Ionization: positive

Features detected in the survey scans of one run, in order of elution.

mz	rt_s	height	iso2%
494.437	1056	2.3e1	-
603.508	1056	6.3e1	-
441.276	1056	5.3e1	-
565.505	1056	5.1e1	-
575.489	1056	4.5e1	-
105.957	1056	4.3e1	-
186.149	1056	4.3e1	-
536.487	1057	4.5e1	-
645.557	1057	4.2e1	-
326.868	1057	2.8e1	-
638.576	1057	6.9e1	-
773.722	1058	2.4e1	-
666.628	1058	7.9e1	-
613.492	1058	3.6e1	-
560.486	1058	3.4e1	-
506.433	1058	2.8e1	-
709.580	1058	2.8e1	-
570.559	1058	2.5e1	-
1045.660	1058	2.0e1	-
970.603	1058	1.6e1	-
623.568	1059	6.0e1	-
575.480	1059	4.0e1	-
841.718	1059	2.8e1	-
557.422	1059	2.0e1	-
809.783	1059	5.9e1	-
1021.541	1059	4.8e1	-
540.510	1059	4.6e1	-
666.761	1059	4.5e1	-
1074.628	1059	4.2e1	-
671.571	1059	3.9e1	-
1346.561	1059	2.4e1	-
823.468	1059	2.2e1	-
818.690	1059	2.0e1	-
670.570	1060	4.3e1	-
1278.596	1060	3.4e1	-
1217.664	1060	3.0e1	-
722.364	1060	1.8e1	-
864.694	1060	1.4e1	-
802.717	1060	7.2e1	-
682.595	1060	6.9e1	-
